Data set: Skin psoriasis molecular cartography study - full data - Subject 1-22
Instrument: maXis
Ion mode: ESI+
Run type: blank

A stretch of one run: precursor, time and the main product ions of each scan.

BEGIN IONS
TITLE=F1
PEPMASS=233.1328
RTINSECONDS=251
233.132 100
91.056 23
205.099 15
217.098 13
207.054 8
181.082 7
86.098 7
208.960 6
145.025 6
205.160 3
187.171 3
204.089 2
END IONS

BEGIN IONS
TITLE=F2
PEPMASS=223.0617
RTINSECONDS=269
223.063 100
207.146 9
176.141 8
204.916 6
200.977 5
207.040 5
109.097 3
END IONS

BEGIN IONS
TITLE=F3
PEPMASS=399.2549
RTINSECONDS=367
299.161 100
399.253 94
199.077 29
381.265 16
283.267 15
300.155 13
296.296 12
151.145 12
207.105 11
98.987 10
133.967 9
197.030 8
228.905 8
241.139 8
END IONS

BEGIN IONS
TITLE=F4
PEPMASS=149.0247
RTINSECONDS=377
149.023 100
149.075 15
END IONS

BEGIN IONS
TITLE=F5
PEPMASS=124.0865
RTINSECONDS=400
124.089 100
124.043 15
123.057 5
END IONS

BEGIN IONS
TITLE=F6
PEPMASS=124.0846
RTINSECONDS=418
124.087 100
107.061 29
END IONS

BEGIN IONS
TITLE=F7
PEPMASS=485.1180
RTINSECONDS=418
225.056 100
175.004 81
107.961 57
299.081 52
302.078 45
466.393 41
373.098 40
301.077 39
285.032 34
300.075 32
482.754 27
223.070 13
END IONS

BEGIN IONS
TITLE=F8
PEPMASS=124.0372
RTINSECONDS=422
124.087 100
123.093 20
124.036 16
122.965 5
END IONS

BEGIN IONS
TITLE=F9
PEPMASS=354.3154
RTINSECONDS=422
331.301 100
354.318 94
349.307 10
313.300 10
332.303 9
230.140 8
349.328 7
350.317 6
147.082 6
117.078 5
163.122 5
314.295 5
313.275 5
215.175 4
END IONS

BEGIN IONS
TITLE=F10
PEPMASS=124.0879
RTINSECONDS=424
124.088 100
124.036 57
124.145 5
END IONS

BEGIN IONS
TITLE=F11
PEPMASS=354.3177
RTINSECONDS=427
331.303 100
354.320 89
332.307 29
313.295 24
338.343 16
333.309 10
243.208 8
95.016 7
119.064 7
315.294 7
117.075 7
131.093 7
203.189 7
102.040 6
END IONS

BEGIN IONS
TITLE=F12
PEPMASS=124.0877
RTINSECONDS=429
124.088 100
124.038 10
123.080 6
124.208 5
END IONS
